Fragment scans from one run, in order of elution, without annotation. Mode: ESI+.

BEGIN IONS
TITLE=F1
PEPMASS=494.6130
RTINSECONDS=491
492.3080 49
479.4070 61
459.2692 51
455.3368 94
453.9831 57
427.9539 50
406.2313 50
366.1571 50
357.9060 57
356.9015 51
344.8164 50
323.0604 49
321.1674 88
288.9262 46
268.3101 51
243.2959 51
239.1264 58
232.0186 65
220.9343 100
214.9182 57
169.9875 61
135.0070 61
END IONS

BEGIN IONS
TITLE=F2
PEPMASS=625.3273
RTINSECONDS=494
623.3780 18
607.2579 16
581.2659 17
566.2548 15
565.2462 100
547.2302 24
539.2591 32
538.2527 86
537.2397 32
524.2360 21
523.2341 27
522.2676 19
522.2590 16
521.2481 37
503.2476 30
494.2637 27
493.2591 48
493.2075 21
492.2059 19
467.2430 23
466.2344 39
465.2244 33
452.2113 28
451.2093 50
422.2466 14
421.2339 18
297.1151 21
288.9140 15
END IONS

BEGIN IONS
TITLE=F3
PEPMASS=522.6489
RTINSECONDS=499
520.5807 100
520.3353 59
520.1931 77
519.5714 87
519.3126 56
485.2855 66
480.8633 62
478.3180 57
475.7839 59
465.1306 77
403.2123 80
364.1831 67
350.9036 57
328.1453 87
325.2352 70
302.2726 66
271.3174 61
270.3226 80
259.0773 69
231.2129 77
173.0787 57
152.0688 67
END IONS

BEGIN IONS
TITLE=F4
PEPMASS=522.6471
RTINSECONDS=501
520.5898 68
460.8090 96
422.8850 72
341.1680 68
310.7501 74
288.9294 70
265.1382 66
261.1093 98
246.1324 68
235.0023 83
220.9263 100
170.0837 70
END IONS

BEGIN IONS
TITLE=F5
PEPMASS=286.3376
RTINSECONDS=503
284.3301 61
284.2928 100
282.2800 32
267.2908 39
243.2495 35
220.9338 43
215.2073 39
208.9732 38
146.1157 44
139.9138 32
END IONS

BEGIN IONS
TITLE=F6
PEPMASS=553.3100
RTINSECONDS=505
551.6054 42
551.4022 60
551.3502 78
550.6473 57
550.3654 58
550.3065 57
510.4115 50
476.6565 79
429.1318 100
419.1722 61
418.8666 57
362.9117 51
348.8820 57
344.8013 60
341.3032 76
303.1866 50
288.9301 72
216.9183 65
201.1418 50
177.1076 53
161.0851 60
142.0616 82
END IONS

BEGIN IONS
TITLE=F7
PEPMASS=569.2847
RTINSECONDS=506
567.2369 50
505.8630 42
495.5716 45
481.2601 39
448.0822 45
371.2390 38
362.9192 75
324.1555 41
320.2368 46
319.2256 52
282.8985 38
278.1187 55
242.1832 83
241.1708 41
239.1630 43
226.9482 100
226.8606 38
223.0934 39
200.1101 39
196.1810 47
195.1752 60
195.1334 59
188.1548 49
179.1688 47
178.1620 48
121.0988 59
98.1019 42
93.0688 43
END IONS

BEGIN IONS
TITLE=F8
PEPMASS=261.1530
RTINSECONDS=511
259.2804 79
259.2376 94
259.1362 100
259.0868 85
236.1414 92
182.0979 96
145.0998 88
145.0399 85
109.0808 81
66.0167 98
END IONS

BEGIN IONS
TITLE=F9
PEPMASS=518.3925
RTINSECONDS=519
516.3997 58
516.3467 48
515.3885 100
515.3484 48
514.7647 77
508.3549 58
507.8705 69
501.2722 63
499.1846 70
493.2132 59
487.2821 56
485.3466 64
482.3174 92
473.9535 61
460.2032 55
313.2100 59
261.1120 78
249.1572 55
233.1079 72
230.9405 59
163.0359 73
159.1159 77
147.0793 58
121.0638 67
END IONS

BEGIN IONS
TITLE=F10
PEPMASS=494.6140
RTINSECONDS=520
492.5512 60
491.3491 74
491.0682 61
453.8010 63
448.1968 96
437.7796 79
429.4087 63
424.8884 61
424.3006 79
391.0651 81
362.9843 81
360.9057 63
356.9070 100
331.0686 61
318.0898 72
314.8327 82
303.1836 63
288.9220 77
270.3257 74
251.1532 74
242.2777 95
226.9522 65
156.9870 74
END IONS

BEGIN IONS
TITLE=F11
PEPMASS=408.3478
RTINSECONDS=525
406.7207 9
406.2953 14
404.8325 7
385.2310 8
375.1724 7
373.2667 8
363.3113 10
362.3776 9
325.1814 11
266.1726 26
254.1740 9
252.1874 16
251.1820 8
250.1785 100
250.0220 8
248.1578 15
236.1592 15
222.1766 22
221.1744 47
220.1663 18
207.1587 7
206.1560 7
180.1399 9
178.1259 7
166.0788 7
164.1004 17
137.0914 8
108.0439 8
END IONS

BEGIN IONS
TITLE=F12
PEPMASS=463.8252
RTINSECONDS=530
462.0668 46
461.7931 71
460.8057 47
437.8459 50
425.1492 43
407.7529 62
369.1907 49
356.2700 50
242.2829 100
231.0888 54
229.1597 50
225.0061 55
222.1257 51
196.1772 58
END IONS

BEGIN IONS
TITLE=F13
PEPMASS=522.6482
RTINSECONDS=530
520.2944 100
519.3252 92
519.2545 66
479.2287 57
477.3788 66
453.9579 55
445.1684 54
443.1510 54
435.1603 51
373.2633 54
327.1945 63
320.8617 53
304.7311 57
292.8973 51
288.1146 55
271.3144 51
271.2784 61
270.3128 80
250.8726 59
249.0791 63
218.1603 59
214.0702 63
195.1835 54
177.1053 71
174.1540 59
158.9631 88
136.1681 54
133.0808 58
END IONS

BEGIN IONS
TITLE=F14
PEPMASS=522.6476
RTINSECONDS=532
520.3315 100
519.8210 82
519.3391 85
506.5217 62
501.3438 59
496.3177 67
476.1400 64
475.2111 67
466.4364 83
464.1354 67
456.3224 74
452.9743 68
443.1212 67
431.2207 59
409.3297 68
406.8732 59
395.2199 58
388.8718 64
370.1818 68
329.1266 79
327.1366 64
270.3142 67
255.2285 58
241.2483 59
239.1171 88
239.0586 64
184.8825 62
109.0973 61
END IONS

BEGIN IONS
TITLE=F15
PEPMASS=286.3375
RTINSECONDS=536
284.3344 50
273.1526 53
243.8483 61
242.1080 54
220.9324 100
217.1996 72
217.0881 62
209.7992 50
209.1134 57
205.0955 63
195.1747 51
184.0011 50
157.0764 64
152.1005 66
136.1213 62
113.1332 51
109.1013 47
END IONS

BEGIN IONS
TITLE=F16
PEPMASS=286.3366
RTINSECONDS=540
284.2942 100
284.2122 5
284.1720 5
283.2367 6
268.2837 5
247.0788 7
243.1901 5
243.1577 6
239.0861 5
228.8764 5
220.9307 12
212.8370 5
190.8671 5
184.8851 5
162.1148 5
141.9241 6
135.1179 6
124.0468 7
113.1333 5
END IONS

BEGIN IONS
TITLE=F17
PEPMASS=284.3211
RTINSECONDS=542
282.2750 100
268.3032 80
265.2574 50
237.1483 45
235.2031 59
234.1939 55
223.2094 43
217.0707 45
216.9259 46
207.1299 61
191.1751 60
177.1606 44
144.1375 52
128.9530 44
116.1055 56
END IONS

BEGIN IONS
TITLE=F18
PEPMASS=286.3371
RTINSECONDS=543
284.3372 9
284.2920 100
269.3049 8
268.3000 9
266.1820 8
245.1898 9
225.0626 11
216.9212 11
215.0522 10
196.9331 7
179.0117 7
167.1399 8
115.9640 8
END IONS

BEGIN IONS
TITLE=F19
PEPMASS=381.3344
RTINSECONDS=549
379.2416 22
379.1703 19
361.2305 35
358.2335 35
335.1181 39
321.1993 34
279.1056 35
251.1340 44
240.2477 44
239.2339 27
226.9511 26
165.1622 34
147.0166 44
110.1015 44
109.1004 100
END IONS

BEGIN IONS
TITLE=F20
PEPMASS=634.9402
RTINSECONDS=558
632.4495 45
621.2801 48
613.3716 53
595.2917 39
593.2861 41
579.2621 86
565.2482 38
561.2528 61
552.2682 82
540.7915 46
537.5336 40
535.2664 88
519.3581 39
515.2617 40
508.2736 65
507.2790 38
503.2362 51
492.2105 53
476.2614 40
466.2287 62
452.2036 50
451.2151 46
422.2419 79
407.2144 49
393.3151 49
362.9235 97
351.2093 38
226.9501 100
END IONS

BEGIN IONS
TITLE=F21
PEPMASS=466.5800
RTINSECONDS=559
464.5168 74
464.2717 77
463.7665 62
463.2671 64
462.8112 55
451.3363 54
444.7773 58
444.4584 51
430.2457 75
424.0677 55
404.3039 64
369.0834 52
362.9535 52
327.3416 57
327.0500 65
314.9771 71
281.2107 68
278.9725 68
251.0456 58
242.2785 100
240.2662 86
214.2563 52
147.0817 71
144.9343 77
127.1470 65
END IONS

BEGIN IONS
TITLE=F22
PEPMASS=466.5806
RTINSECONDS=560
464.9207 73
464.2968 71
464.2216 76
463.7800 65
463.4843 73
463.2891 71
399.1031 76
397.3477 65
386.2550 100
338.1894 87
330.6704 82
329.8566 78
313.2105 98
293.9063 76
285.8153 71
270.9801 84
270.3122 73
259.1159 93
250.8852 71
242.2746 76
231.2040 69
228.2059 75
214.2537 75
192.0708 71
153.0966 98
129.9859 69
121.9568 93
106.0222 64
END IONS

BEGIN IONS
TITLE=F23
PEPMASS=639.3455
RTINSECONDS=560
637.2993 42
621.2688 59
579.2630 65
565.2489 54
561.2411 58
554.2695 44
553.2777 57
552.2698 94
551.2664 46
537.3004 48
535.2670 94
529.2198 42
524.2418 50
519.2454 42
509.2580 42
508.2773 60
508.2502 58
507.2696 100
503.2445 58
501.2284 62
491.2138 45
477.2234 52
461.2345 43
452.2180 91
423.2572 70
422.2428 71
420.2451 42
150.9788 42
END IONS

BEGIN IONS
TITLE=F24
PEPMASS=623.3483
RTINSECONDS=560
621.4377 22
596.2917 21
595.2723 22
577.2843 22
575.2650 27
565.2726 26
545.2520 100
535.2580 29
521.2245 21
507.2143 25
503.7579 21
503.2354 31
490.4863 22
482.1477 21
477.2701 36
477.2218 35
473.2295 26
421.2901 24
421.2615 28
409.2857 20
409.2133 23
306.8923 21
261.1046 21
255.9828 22
226.9447 38
209.8314 24
132.9936 27
117.0555 21
END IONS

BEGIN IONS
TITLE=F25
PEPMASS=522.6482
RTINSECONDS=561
520.5764 90
520.5288 50
520.2428 80
518.1749 54
515.4016 61
512.3249 60
455.2812 51
443.3514 54
430.9106 53
428.8062 53
424.9739 54
396.2808 69
387.1389 67
385.2343 96
385.1913 51
359.3215 70
347.1631 53
344.3359 60
320.8548 79
319.0236 56
317.7026 56
316.0942 63
284.1754 56
271.3147 67
270.3152 100
236.9829 61
235.1360 57
226.9536 56
END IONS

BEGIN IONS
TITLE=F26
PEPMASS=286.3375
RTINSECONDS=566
284.2906 100
246.9412 53
230.2454 48
220.9328 83
217.8749 73
172.0694 61
151.9804 65
109.0993 49
END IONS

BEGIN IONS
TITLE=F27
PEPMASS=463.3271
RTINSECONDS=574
463.3218 100
461.2332 52
437.8044 60
358.2224 47
338.7165 47
327.9436 51
308.8862 44
297.8739 40
270.3121 45
257.1558 43
252.2677 50
242.2794 81
226.9483 40
214.2536 64
206.9670 61
174.0804 67
158.9630 68
END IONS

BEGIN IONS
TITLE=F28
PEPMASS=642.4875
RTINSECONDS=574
640.9274 36
640.4362 92
640.4075 100
639.9540 24
639.4943 25
639.4067 67
632.4579 24
607.9113 23
603.4445 24
599.2718 20
596.3911 22
595.8226 23
584.7452 22
575.8952 20
573.1809 24
554.8619 22
509.8685 20
442.8603 21
439.1574 22
369.1872 20
362.9299 20
362.2289 25
352.8738 20
310.1162 25
274.9742 21
243.9413 21
226.9474 30
158.9851 22
END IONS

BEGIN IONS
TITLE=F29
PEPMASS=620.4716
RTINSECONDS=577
618.9184 43
618.4325 40
618.3970 39
617.9281 100
617.4276 71
617.2856 44
596.3821 57
536.4077 36
522.6008 36
493.1243 36
434.3002 40
400.4551 36
371.2349 36
357.7773 35
341.3728 56
315.1498 47
279.1584 50
272.1864 35
263.1223 43
262.2514 35
261.1021 35
226.9499 25
206.8950 39
158.9661 50
139.0790 37
111.1165 77
END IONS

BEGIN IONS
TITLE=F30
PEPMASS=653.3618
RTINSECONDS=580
635.2876 100
621.4189 39
620.9083 30
608.2863 31
594.2710 71
593.2801 53
576.2795 36
575.2598 58
567.2878 58
566.2909 59
551.2770 72
549.2874 51
548.2744 31
534.2513 39
522.2916 65
521.2871 37
505.2515 35
504.2450 70
503.2450 39
492.2124 33
465.2243 42
452.2229 47
451.2172 38
447.2550 35
422.2422 46
421.2445 50
407.2240 29
226.9499 34
END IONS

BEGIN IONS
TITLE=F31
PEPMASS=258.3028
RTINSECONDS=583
256.2916 100
251.1246 74
172.0382 75
158.0910 74
95.1229 86
END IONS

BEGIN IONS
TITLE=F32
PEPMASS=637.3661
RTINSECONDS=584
620.2996 18
619.2878 24
605.2741 17
600.0325 10
592.3052 10
588.2571 19
587.2631 16
562.8226 9
562.2751 14
561.2670 13
560.2669 20
559.2671 100
554.2509 9
550.2761 11
549.2761 28
543.2184 9
522.2318 15
517.2175 13
504.2484 21
503.2282 21
489.2368 12
486.2457 11
476.2090 12
473.2239 11
452.1901 9
430.9181 13
226.9483 16
158.9637 11
END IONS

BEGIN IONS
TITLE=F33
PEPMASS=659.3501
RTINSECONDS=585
657.3708 100
656.4808 32
649.1434 30
628.2620 42
626.9600 30
601.2665 43
583.2618 31
576.8751 43
568.0803 30
546.5400 34
540.2103 33
537.2136 38
537.0530 30
527.2286 32
526.1943 43
503.3501 33
468.2122 38
425.3508 30
405.3043 30
404.9999 31
388.8553 33
329.1404 31
318.8454 37
242.9261 30
214.1540 39
203.0910 32
184.8979 31
142.0804 32
END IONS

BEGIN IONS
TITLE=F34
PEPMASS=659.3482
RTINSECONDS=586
657.3805 83
643.3104 60
642.2650 56
641.2752 100
631.2234 54
628.2593 67
610.2563 52
609.2554 82
601.2747 89
600.2621 90
583.2653 83
566.8431 54
561.2788 62
560.2902 50
537.2468 51
526.1782 55
522.6007 54
513.2178 51
494.5572 52
485.2321 50
483.1940 51
413.8429 61
411.3447 58
375.2180 69
328.6965 52
320.8746 55
200.9469 51
153.1085 54
END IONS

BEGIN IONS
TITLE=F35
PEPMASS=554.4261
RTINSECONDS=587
552.8647 32
552.3853 100
551.8923 91
551.6336 30
551.5931 31
551.3449 37
550.9229 32
543.8875 43
543.3746 58
534.5798 32
524.3543 33
518.9815 34
511.8293 36
481.2427 39
395.2632 45
352.8073 36
351.8883 29
311.2828 33
297.2727 31
245.1150 34
236.1288 33
226.9505 35
221.1389 32
210.1137 39
203.1536 29
173.1335 29
172.8692 36
142.0569 38
END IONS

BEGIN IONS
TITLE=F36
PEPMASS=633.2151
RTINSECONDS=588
619.2925 43
608.7421 24
598.8930 17
596.3631 16
590.2648 16
587.2665 35
569.3197 16
560.2647 22
559.2663 100
549.2911 24
531.2452 20
517.2247 24
515.2614 17
503.2403 29
499.2127 17
498.8911 19
486.2013 20
451.2347 16
431.9179 21
430.9163 66
421.2351 28
362.9238 32
353.1699 18
283.8466 17
268.8871 28
226.9480 55
218.8895 17
158.9623 47
END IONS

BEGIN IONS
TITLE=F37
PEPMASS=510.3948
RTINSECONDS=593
508.5770 100
508.3285 7
507.8001 7
507.3075 10
499.8611 9
499.3540 5
492.8424 6
492.5674 6
474.3049 6
473.3388 5
397.2270 8
373.7168 5
373.2322 6
373.2053 6
371.1589 6
340.3519 6
309.2779 6
306.8886 8
283.8000 5
270.3055 11
261.1187 5
242.2857 6
235.8692 5
227.1607 5
179.0651 8
168.0650 6
158.9655 6
144.0732 6
END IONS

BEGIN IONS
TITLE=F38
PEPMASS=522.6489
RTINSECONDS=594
520.5823 73
504.2892 30
503.3433 36
489.7722 26
482.1736 26
433.7205 28
412.3754 27
395.2794 29
391.7618 26
388.8483 30
387.1274 26
358.8365 28
334.1898 31
298.3445 29
271.1274 26
270.3168 100
253.8781 32
228.9459 26
224.9046 29
163.9368 28
END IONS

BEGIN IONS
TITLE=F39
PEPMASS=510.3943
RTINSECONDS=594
508.8581 5
508.5758 100
507.7943 10
507.3131 5
474.3179 4
415.2376 4
374.8888 5
373.2043 8
336.0807 4
334.8450 6
327.2015 4
256.2597 4
252.8685 5
242.9297 4
242.2850 5
226.9507 4
159.9682 4
157.1016 5
132.0770 5
END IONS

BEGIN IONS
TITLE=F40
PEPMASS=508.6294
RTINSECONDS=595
506.5760 60
505.3194 91
500.3511 81
499.8616 53
456.8714 61
453.3942 47
442.1461 65
438.8005 64
438.2462 61
381.1832 51
373.2095 73
371.1554 53
344.8241 60
327.3242 51
306.8924 73
289.7892 51
285.2975 52
284.3369 65
284.2899 55
270.3123 55
265.1477 51
256.2961 81
256.2519 100
184.8887 69
166.0870 64
121.0333 59
END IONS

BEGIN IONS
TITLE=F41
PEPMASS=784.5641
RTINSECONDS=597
752.4670 32
752.4288 35
651.8812 35
647.8162 35
598.3686 51
597.3630 70
592.8349 36
582.7700 36
569.8135 37
534.8558 40
490.3222 35
479.2494 33
459.2221 76
457.8408 35
430.9144 48
362.9116 55
349.2548 40
348.2516 62
339.1671 100
330.2283 38
320.8531 32
252.8777 35
243.9431 31
226.9524 62
177.0493 46
164.9089 39
159.1159 41
158.9604 31
END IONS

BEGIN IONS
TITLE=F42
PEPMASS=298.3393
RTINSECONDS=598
296.1407 69
283.1791 69
282.2689 65
281.0531 100
278.9684 67
273.2245 82
270.9070 95
263.0347 87
258.2745 69
257.2410 87
256.2520 56
223.2055 85
211.1327 73
184.8932 82
160.9711 73
141.1684 87
135.0065 71
67.0571 95
END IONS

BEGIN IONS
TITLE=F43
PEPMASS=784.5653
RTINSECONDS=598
781.5162 48
781.4740 37
780.5982 37
703.4644 37
666.3428 45
650.8272 36
648.8080 40
633.7145 50
597.3574 56
578.8419 61
566.8802 54
537.3384 40
477.2317 37
460.2331 54
459.2291 100
449.8988 40
414.9159 35
379.9199 37
348.2536 35
341.1700 37
340.1748 54
278.8920 40
275.2283 51
257.0559 49
252.8772 35
226.9470 72
198.9711 43
184.0629 48
END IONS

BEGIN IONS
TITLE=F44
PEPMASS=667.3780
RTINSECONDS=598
649.3067 49
623.3334 43
593.3135 32
578.2663 32
577.2796 35
567.2817 92
565.2736 45
549.2827 61
539.2869 31
531.2753 37
522.2957 66
504.2414 100
503.2411 57
493.2517 31
492.2030 46
488.8725 31
466.2372 58
465.2227 34
451.2125 35
448.2770 44
422.2580 45
384.0311 35
343.1506 30
339.2136 31
311.2961 54
215.0692 31
195.1465 35
164.9852 41
END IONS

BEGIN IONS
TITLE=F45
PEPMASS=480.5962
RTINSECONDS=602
478.2440 87
444.8133 85
442.3046 90
441.2892 75
440.3229 73
412.2621 85
391.1985 96
385.2392 73
365.8028 98
350.8178 85
340.3665 87
281.1274 73
279.9141 100
242.2787 92
227.0916 90
226.9477 92
216.9272 73
END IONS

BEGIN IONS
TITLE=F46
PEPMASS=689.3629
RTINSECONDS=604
687.3982 55
669.6108 37
659.2894 38
657.2667 37
642.4686 37
618.7261 37
614.2510 37
603.2875 72
602.2752 100
601.2750 79
599.2449 69
598.2449 97
587.2632 54
579.2932 40
554.2352 35
523.2330 37
502.2932 37
470.2391 34
420.9547 45
420.9016 46
416.8814 34
363.2417 42
319.2440 38
317.8978 37
271.0682 42
226.9505 60
222.1582 42
158.9636 34
END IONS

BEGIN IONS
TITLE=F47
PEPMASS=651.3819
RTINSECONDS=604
633.3099 39
624.2928 13
622.2706 12
620.3799 12
619.9098 12
587.2670 15
579.2938 27
561.2755 16
560.2708 66
559.2699 100
550.2833 15
549.2775 52
517.2202 22
515.2496 19
514.2366 16
504.2516 16
503.2450 18
500.2177 19
485.2388 14
474.2509 15
473.2563 12
459.2177 15
422.2376 14
411.9388 13
378.8950 18
273.3141 12
226.9471 12
158.9629 12
END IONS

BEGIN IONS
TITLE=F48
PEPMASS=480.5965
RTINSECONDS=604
478.3928 60
451.8142 44
444.8067 100
444.3084 49
436.3852 46
422.4955 45
421.2651 61
413.2890 43
376.1404 48
366.9989 49
365.9702 51
333.7568 42
333.2299 54
320.8676 48
307.1604 56
256.2946 60
228.2807 49
132.0632 46
END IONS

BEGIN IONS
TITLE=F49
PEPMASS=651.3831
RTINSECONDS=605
649.4447 7
634.3088 9
633.3087 41
588.2690 22
587.2653 32
580.2999 8
579.3022 9
578.2847 8
561.2747 9
560.2728 53
559.2713 100
551.2913 8
550.2914 7
549.2906 15
531.2410 7
515.2427 7
514.2311 7
513.2316 8
504.2430 7
503.2415 16
500.2204 9
485.2263 9
478.2499 8
476.2162 8
473.2302 12
422.2487 9
407.2154 9
226.9545 11
END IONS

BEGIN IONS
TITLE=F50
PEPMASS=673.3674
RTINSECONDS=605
669.9618 24
669.9155 33
656.2838 57
655.2727 42
640.2769 29
631.4195 26
628.2593 35
627.2496 100
609.4650 24
600.2699 40
599.2643 94
563.4522 29
555.2437 25
537.2321 40
506.8222 24
500.2085 38
490.8124 23
483.3894 32
442.2840 25
430.9244 26
336.9315 27
329.1701 25
230.9559 27
226.9479 37
200.9465 31
184.8854 25
158.9605 23
127.8730 24
END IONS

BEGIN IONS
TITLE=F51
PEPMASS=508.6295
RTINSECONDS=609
506.4453 60
505.8990 48
505.5231 44
504.2308 50
492.5682 61
467.0940 42
447.9182 41
442.1617 53
412.4559 41
408.7740 50
407.2344 45
393.8165 42
378.0728 42
372.8899 55
371.1817 78
346.1848 72
341.3548 51
306.8989 48
299.1079 48
295.1902 40
293.9128 44
284.2892 68
282.2730 46
271.3140 51
270.3205 56
256.2931 42
256.2606 100
232.0700 40
END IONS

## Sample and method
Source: Cyanobacteria
Instrument: maXis
Preparation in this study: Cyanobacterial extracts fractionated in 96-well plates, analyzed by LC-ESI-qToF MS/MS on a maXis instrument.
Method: LC-ESI-qToF MS/MS, maXis
Dataset: Cyanobacteria
